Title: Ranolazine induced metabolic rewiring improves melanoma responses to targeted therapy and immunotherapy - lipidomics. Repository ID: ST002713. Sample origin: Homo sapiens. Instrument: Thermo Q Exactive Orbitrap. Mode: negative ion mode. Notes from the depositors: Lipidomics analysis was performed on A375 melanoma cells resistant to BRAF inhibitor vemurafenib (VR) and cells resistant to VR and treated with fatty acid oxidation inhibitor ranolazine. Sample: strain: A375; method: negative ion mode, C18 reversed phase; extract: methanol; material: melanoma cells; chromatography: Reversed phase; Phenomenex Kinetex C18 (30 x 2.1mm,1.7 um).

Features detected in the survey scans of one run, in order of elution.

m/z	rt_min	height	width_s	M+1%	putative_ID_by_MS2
585.5101	2.60	5.8e6	4	38	C35H69O6-
337.2725	2.60	2.1e5	4	19
270.1654	2.60	1.7e5	4	-
337.2361	2.60	1.4e6	4	17
533.4552	2.60	2.1e5	3	35
340.2105	2.61	2.3e5	4	-
415.3066	2.61	1.7e6	4	26
323.2205	2.61	2.1e5	6	-
355.2853	2.62	2.5e5	5	22
430.1967	2.62	2.0e5	12	-
720.8967	2.62	2.0e5	3	75
454.1949	2.62	1.9e5	9	-
389.2570	2.63	2.4e5	8	-
611.5258	2.64	5.6e5	4	53
281.2486	2.65	8.5e6	4	20
399.0967	2.65	1.8e5	4	28
363.2524	2.66	1.9e5	4	28
146.9648	2.67	7.4e5	6	-
453.3947	2.67	1.6e5	10	-
242.1760	2.68	1.8e5	4	-
599.5258	2.69	2.2e5	6	32
481.2468	2.69	2.0e5	2	39
390.3102	2.69	1.9e5	8	-
269.2486	2.70	3.1e6	5	20
369.3012	2.70	4.3e5	5	26
423.3848	2.70	3.1e5	9	33
313.0787	2.72	2.0e5	4	-
613.5414	2.73	3.1e6	4	44
715.6099	2.73	8.1e5	3	44
492.3466	2.73	3.4e5	3	27
627.5573	2.73	3.0e5	5	46
695.5650	2.73	1.8e5	4	62
417.3222	2.74	1.5e8	5	26
393.2779	2.74	6.3e6	4	24
403.3066	2.74	3.5e6	5	23
723.5960	2.74	7.8e5	3	54
420.2970	2.74	2.7e5	5	28
245.1028	2.74	1.8e5	22	-
722.5992	2.74	1.7e5	3	-
443.2429	2.74	1.6e5	5	23
141.0158	2.75	5.2e5	9	-
639.5572	2.75	3.0e5	5	41
295.2643	2.75	2.4e5	4	-
158.9745	2.76	2.2e6	18	-
457.2264	2.76	6.1e5	12	33
483.2230	2.77	3.5e5	12	34
146.9649	2.79	5.7e5	9	-
482.2543	2.80	4.0e5	4	59
447.3839	2.80	1.6e5	3	23
865.5031	2.80	3.5e5	4	49
383.3172	2.80	2.5e5	8	30
283.2643	2.81	3.8e7	4	20
641.5730	2.81	4.0e6	4	44	C39H77O6-
365.2674	2.81	1.1e6	4	22
1354.7855	2.81	7.4e5	4	77
368.2416	2.81	2.5e5	4	20
589.5181	2.81	2.0e5	3	25
351.2521	2.81	1.8e5	5	25
341.2230	2.81	1.6e5	3	24
201.9250	2.81	1.6e5	4	-
191.1282	2.83	2.0e5	2	-
1151.7066	2.84	9.6e5	3	67
309.2801	2.85	5.6e5	4	24
165.0399	2.86	3.3e5	3	-
141.0158	2.87	4.2e5	11	-
471.2620	2.87	2.6e5	4	40
655.3857	2.88	5.6e6	3	44
658.3604	2.88	9.3e5	3	39
807.5034	2.88	8.9e5	4	-	PI 32:1, C41H77O13P [M-H]-
631.3413	2.88	4.7e5	4	42
641.3702	2.88	2.5e5	3	39
793.5034	2.88	2.4e5	4	53
819.5192	2.89	9.6e5	4	54	PG 40:7, C46H77O10P [M-H]-
732.4829	2.89	8.4e5	4	43
881.5194	2.89	5.7e5	4	52
465.4312	2.89	3.5e5	16	32
397.3322	2.89	3.4e5	9	25
833.5192	2.90	2.2e6	4	-	PI 34:2, C43H79O13P [M-H]-
297.2799	2.90	4.2e5	11	21
806.4986	2.90	3.0e5	4	-
445.3536	2.91	5.5e6	4	26
857.5192	2.91	2.4e6	4	53
758.4984	2.91	7.4e5	4	43
907.5351	2.91	4.9e5	4	57
431.3380	2.91	2.2e5	5	22
832.5141	2.92	3.7e5	4	-
771.5192	2.92	1.8e5	6	-
389.3093	2.93	1.7e6	19	23
821.5230	2.93	3.5e5	7	-
834.5840	2.93	1.9e5	5	53
883.5347	2.94	7.9e6	4	52
1382.8166	2.94	3.4e5	4	76
745.5035	2.94	1.9e5	7	-
619.4349	2.94	1.7e5	4	-
859.5341	2.94	1.5e6	6	45
1179.7379	2.94	5.5e5	3	63
746.4995	2.94	4.5e5	3	-
958.5184	2.94	1.8e5	4	91
809.5185	2.95	7.9e5	4	-
847.5346	2.95	6.5e5	4	53	PI 35:2, C44H81O13P [M-H]-
808.5112	2.95	4.9e5	9	-
784.5140	2.95	4.4e5	4	51
871.5347	2.97	7.0e5	4	47	PI 37:4, C46H81O13P [M-H]-
645.4504	2.97	3.4e5	4	43
734.4993	2.97	2.9e5	4	44
411.3481	2.97	2.7e5	12	29
773.5353	2.98	7.5e5	6	-	PG 36:2, C42H79O10P [M-H]-
897.5500	2.98	4.0e5	3	44
772.5151	2.98	2.7e5	5	-
822.5275	2.98	2.4e5	6	71
835.5343	2.98	7.5e6	5	-
134.8935	2.98	7.8e5	5	-
136.8904	2.98	2.6e5	8	-
782.4966	2.98	2.3e5	3	49
671.4660	2.98	2.2e5	3	42
760.5138	3.00	7.8e6	3	47	PS 34:1, C40H76NO10P [M-H]-
311.2957	3.00	1.6e6	5	23
733.5508	3.00	8.3e5	4	42
861.5501	3.00	8.7e6	4	49	PI 36:2, C45H83O13P [M-H]-
834.5294	3.00	4.8e6	4	-
747.5189	3.00	4.2e6	4	45
736.5140	3.00	2.1e6	4	40
909.5502	3.00	1.8e6	4	54
847.4440	3.00	5.0e5	4	50
967.5538	3.00	2.8e5	4	55
885.5500	3.01	2.4e7	4	54
985.4756	3.01	4.8e5	4	72
669.4013	3.01	3.6e5	5	35
337.3113	3.01	2.2e5	4	26
683.4167	3.02	5.6e6	4	45
786.5295	3.02	4.4e6	5	46
911.5653	3.02	2.6e6	5	51	PI 40:5, C49H85O13P [M-H]-
810.5290	3.02	1.2e6	7	46
686.3913	3.02	4.7e5	4	46
873.5497	3.02	4.5e5	6	53
537.4890	3.02	2.4e5	13	34
836.5412	3.03	5.4e6	7	53
759.5662	3.03	1.1e6	4	40
849.5500	3.03	9.4e5	4	52
762.5291	3.04	2.9e6	4	43
774.5301	3.04	1.8e6	4	40
647.4661	3.04	7.3e5	3	36
507.4782	3.04	4.5e5	13	36
425.3638	3.04	3.1e5	5	31
899.5656	3.04	3.0e5	8	57
1436.8635	3.04	1.7e5	3	76
564.3443	3.06	3.2e6	4	37
812.5450	3.06	1.8e6	4	53
747.5666	3.06	7.3e5	4	53
1462.8805	3.06	2.3e5	4	78
800.5453	3.06	2.2e5	7	52
887.5625	3.07	6.7e6	9	48
473.3850	3.07	1.6e6	19	34
673.4818	3.07	8.5e5	4	43
750.5299	3.07	6.0e5	7	42
875.5655	3.07	5.2e5	7	54
325.3113	3.07	3.3e5	12	28
1259.7999	3.07	2.4e5	4	62
1233.7846	3.07	1.9e5	4	70
1082.6846	3.07	1.6e5	6	56
863.5655	3.08	1.2e7	4	51	PI 36:1, C45H85O13P [M-H]-
699.4973	3.08	2.1e5	6	-
963.4903	3.08	1.7e5	5	68
788.5450	3.08	2.0e7	5	48
913.5810	3.08	1.7e6	5	51
325.0785	3.09	1.2e6	11	18
223.0280	3.09	9.7e5	31	-
239.0594	3.09	4.8e5	11	-
889.5790	3.11	2.3e6	9	-	PI 38:2, C47H87O13P [M-H]-
838.5583	3.11	1.7e6	8	49
776.5468	3.11	1.4e6	8	44
775.5526	3.11	1.0e6	4	-
901.5814	3.11	6.6e5	4	49	PI 39:3, C48H87O13P [M-H]-
439.3793	3.11	1.8e5	13	32
851.5614	3.11	1.7e5	12	-
761.5818	3.12	8.1e6	4	47
814.5607	3.12	1.8e6	5	45	PC 34:3, C42H78NO8P [M+CH3COO]-
1438.8797	3.12	5.8e5	4	77
687.5427	3.12	4.0e5	4	50
748.9471	3.12	2.7e5	3	60
826.5606	3.12	2.0e5	9	-
764.5451	3.13	9.2e6	4	45	C40H79NO10P-
802.5610	3.13	1.2e6	9	47
1464.8954	3.13	1.0e6	5	82
1235.8002	3.13	7.5e5	5	73
761.9546	3.13	6.4e5	4	76
877.5803	3.13	3.4e5	8	-
767.5197	3.13	2.4e5	8	66
812.9704	3.13	2.2e5	5	87
731.9446	3.13	1.8e5	4	103
1261.8155	3.15	1.3e6	6	70
339.3268	3.15	1.0e6	6	25
787.5976	3.15	7.9e5	4	52
915.5958	3.15	5.9e5	8	51
736.4892	3.15	4.3e5	4	49
487.4007	3.15	2.5e5	7	-
903.5957	3.15	2.4e5	7	-
852.5753	3.15	2.3e5	7	48
675.4976	3.15	1.8e5	6	-
790.5605	3.16	2.5e7	5	47
865.5748	3.16	2.0e6	9	-
365.3424	3.16	7.2e5	4	28
793.5352	3.16	6.2e5	5	-
828.5757	3.16	3.8e5	8	59
872.5653	3.16	3.3e5	5	-
766.5161	3.16	2.9e5	4	-
255.1970	3.16	2.6e5	132	-
1452.8956	3.16	2.0e5	7	85
764.6013	3.16	1.8e5	4	-
840.5765	3.17	3.2e6	6	50
890.5897	3.17	2.1e6	5	78
134.8935	3.17	5.5e5	5	-
579.5360	3.17	4.1e5	6	36
305.1976	3.17	3.5e5	49	-
775.5982	3.17	2.7e5	3	-
1249.8152	3.17	2.4e5	9	71
453.3952	3.17	1.9e5	17	-
845.5087	3.17	1.7e5	4	-
816.5766	3.19	1.6e7	6	51
762.5079	3.19	2.4e6	6	54
688.4928	3.19	1.9e6	5	45
761.5531	3.19	1.5e6	4	-
778.5616	3.19	1.2e6	7	42
399.0972	3.19	1.1e6	5	30
758.5794	3.19	1.0e6	4	41
549.5255	3.19	7.1e5	7	44
734.5352	3.19	4.0e5	3	-
819.5510	3.19	3.9e5	4	61
917.6107	3.19	3.4e5	6	-
698.5580	3.19	3.1e5	5	-
313.0787	3.19	3.0e5	19	-
813.9771	3.19	2.0e5	7	-
339.2906	3.19	1.9e5	45	-
898.5814	3.19	1.8e5	6	-
842.5918	3.21	6.6e6	5	54
804.5766	3.21	6.0e6	8	49
714.5086	3.21	5.1e6	5	45	PE 34:2, C39H74NO8P [M-H]-
866.5916	3.21	3.5e6	6	55	PC 38:5, C46H82NO8P [M+CH3COO]-
738.5088	3.21	3.1e6	5	49
720.4981	3.21	3.0e6	5	46
501.4164	3.21	1.4e6	4	34
1466.9102	3.21	1.3e6	5	81
762.9620	3.21	7.5e5	4	67
353.3427	3.21	3.6e5	5	-
568.4948	3.21	2.7e5	4	-
751.5686	3.21	2.6e5	3	-
732.9515	3.21	2.4e5	7	-
878.5879	3.21	2.3e5	11	57
708.4977	3.21	1.9e5	7	-
830.5924	3.23	3.5e6	8	50	PC 35:2, C43H82NO8P [M+CH3COO]-
789.6129	3.23	2.1e6	5	47
1263.8305	3.23	1.8e6	7	77
776.5809	3.23	1.6e6	7	-	C42H83NO9P-
594.5105	3.23	5.1e5	4	38
774.5664	3.23	4.8e5	5	-
854.5909	3.23	2.7e5	9	-
746.5136	3.24	1.3e7	5	48
792.5761	3.24	1.1e7	4	44
764.5209	3.24	7.7e6	7	49
740.5242	3.24	4.6e6	5	44	PE 36:3, C41H76NO8P [M-H]-
672.4979	3.24	1.3e6	4	40
702.5087	3.24	8.8e5	4	47
826.5975	3.24	8.2e5	7	44	C46H85NO9P-
850.5978	3.24	6.8e5	11	53
734.5122	3.24	4.5e5	5	35
824.5806	3.24	3.9e5	8	59
795.5497	3.24	3.9e5	9	52
800.5823	3.24	3.1e5	5	63
409.4052	3.24	3.0e5	11	-
818.5920	3.26	6.0e7	5	49
722.5134	3.26	1.9e7	5	44
772.5291	3.26	2.4e6	5	52
728.5243	3.26	1.6e6	5	48	PE 35:2, C40H76NO8P [M-H]-
892.6064	3.26	1.4e6	12	55
821.5664	3.26	9.3e5	9	50
752.5236	3.26	7.7e5	4	41	C42H76NO8P [M-H]-
1482.0904	3.26	5.7e5	4	72
900.5956	3.26	4.3e5	8	-
794.5463	3.26	4.0e5	4	-
856.6065	3.26	3.3e5	8	45
690.5080	3.26	3.3e5	7	47
844.6075	3.28	2.8e7	5	51	C46H87NO10P-
716.5240	3.28	1.8e7	5	44
748.5284	3.28	1.4e7	5	46
868.6072	3.28	2.4e6	9	49
698.5136	3.28	1.4e6	5	46	C39H74NO7P [M-H]-
806.5877	3.28	1.2e6	10	43
367.3581	3.28	8.9e5	5	27
760.5298	3.28	8.8e5	4	-
786.6110	3.28	7.0e5	4	-
852.6122	3.28	5.1e5	11	54
1476.1008	3.28	5.0e5	5	80
847.5822	3.28	4.0e5	10	66
621.5831	3.28	2.6e5	6	-
423.4209	3.28	2.1e5	12	-
918.6184	3.28	1.9e5	10	86
926.6110	3.28	1.7e5	10	-
742.5397	3.30	3.1e7	5	47
832.6075	3.30	3.8e6	9	44
894.6220	3.30	1.1e6	10	56
251.0595	3.30	9.1e5	9	-
777.5846	3.30	7.7e5	7	-
572.4817	3.30	7.1e5	4	36
591.5727	3.30	5.1e5	9	-
686.5133	3.30	4.1e5	5	-
754.5377	3.30	2.5e5	9	45
920.6370	3.30	2.0e5	11	75
824.5441	3.30	1.9e5	9	-
766.5395	3.32	2.3e7	6	48
596.5262	3.32	5.9e6	4	42
792.5527	3.32	5.1e6	5	-
599.5008	3.32	2.4e6	4	35
533.4065	3.32	1.6e6	22	40
870.6225	3.32	1.6e6	9	50
778.5963	3.32	1.5e6	5	45
802.5977	3.32	1.4e6	5	50	C44H85NO9P-
736.5291	3.32	1.3e6	6	49
536.5046	3.32	1.2e6	4	30
858.6235	3.32	9.7e5	8	64	C47H89NO10P-
762.5441	3.32	7.3e5	6	50
582.5105	3.32	4.3e5	8	31
828.6129	3.32	4.2e5	9	50
381.3739	3.32	2.7e5	18	-
876.6134	3.32	2.1e5	12	69
529.4478	3.32	2.0e5	4	-
700.5292	3.33	9.1e6	5	42
774.5445	3.33	6.8e6	5	49
804.6131	3.33	3.4e6	5	52
730.5399	3.33	3.3e6	5	46	PE 35:1, C40H78NO8P [M-H]-
821.6064	3.33	2.1e6	11	27
674.5131	3.33	6.7e5	5	33
622.5419	3.33	6.3e5	5	-
165.0399	3.33	3.9e5	14	-
817.6440	3.33	3.4e5	4	-
780.5550	3.33	3.3e5	5	41
149.0085	3.33	2.4e5	18	-
1460.1102	3.33	1.7e5	5	-
756.5553	3.35	8.4e5	8	46
843.6615	3.35	6.3e5	6	-
896.6365	3.35	3.6e5	11	53
878.6283	3.35	3.6e5	9	46
854.6280	3.35	3.3e5	10	58
846.6225	3.37	1.5e7	9	49	C46H89NO10P-
595.5424	3.37	1.2e7	5	38
750.5445	3.37	1.1e7	7	45	C43H78NO7P [M-H]-
776.5582	3.37	5.2e6	8	47	C45H80NO7P [M-H]-
598.5168	3.37	2.5e6	4	36
872.6391	3.37	2.5e6	7	56	PC 38:2, C46H88NO8P [M+CH3COO]-
726.5452	3.37	2.0e6	7	47
869.6763	3.37	8.2e5	6	59
535.5206	3.37	6.0e5	4	-
619.5525	3.37	5.6e5	4	-
571.4978	3.37	4.0e5	4	-
695.5039	3.37	3.9e5	4	-
610.5415	3.37	2.8e5	8	54
1488.1018	3.37	2.1e5	9	-
823.5762	3.37	1.8e5	17	-
1468.0727	3.37	1.7e5	8	86
880.6446	3.37	1.7e5	10	65
744.5553	3.39	3.3e7	7	46
770.5704	3.39	2.4e6	7	39	PE 38:2, C43H82NO8P [M-H]-
794.5722	3.39	1.5e6	7	43	PE 40:4, C45H82NO8P [M-H]-
714.5450	3.39	7.6e5	7	39
1490.1204	3.39	3.6e5	7	67
1192.7944	3.39	3.6e5	7	71
840.6570	3.39	2.9e5	7	68
807.5517	3.39	2.7e5	9	44
451.4523	3.39	2.5e5	9	-
826.5595	3.39	2.4e5	9	-
775.5947	3.39	2.1e5	7	-
395.3897	3.39	2.0e5	8	-
663.6308	3.39	2.0e5	7	-
593.3732	3.39	1.8e5	20	-
624.5575	3.41	2.1e6	6	-
830.6292	3.41	8.1e5	10	46	C44H86NO7P [M+CH3COO]-
1030.7424	3.41	5.5e5	7	58
806.6265	3.41	5.3e5	6	55
758.5712	3.41	5.2e5	8	72
633.6195	3.41	3.8e5	7	-
625.5048	3.41	3.7e5	3	-
860.6371	3.41	3.4e5	8	-
970.7201	3.41	2.8e5	6	45
1004.7255	3.41	2.5e5	5	85
782.5701	3.41	2.3e5	8	-
898.6543	3.41	2.1e5	7	-
465.4678	3.41	2.0e5	9	41
871.6933	3.43	4.5e6	7	54
728.5607	3.43	4.4e6	7	45	C41H80NO7P [M-H]-
845.6763	3.43	1.9e6	5	46
778.5715	3.43	1.4e6	10	47
832.6449	3.43	6.2e5	7	52
857.6779	3.43	4.8e5	6	59	SM 42:2;O2, C47H93N2O6P [M+HCOO]-
849.5968	3.43	4.1e5	12	-
651.5210	3.43	2.7e5	4	-
784.5861	3.43	2.0e5	5	-
797.6535	3.43	1.7e5	6	-
906.6612	3.43	1.7e5	4	-
623.5738	3.45	8.1e6	5	41
626.5481	3.45	1.8e6	3	36
874.6552	3.45	9.3e5	7	52
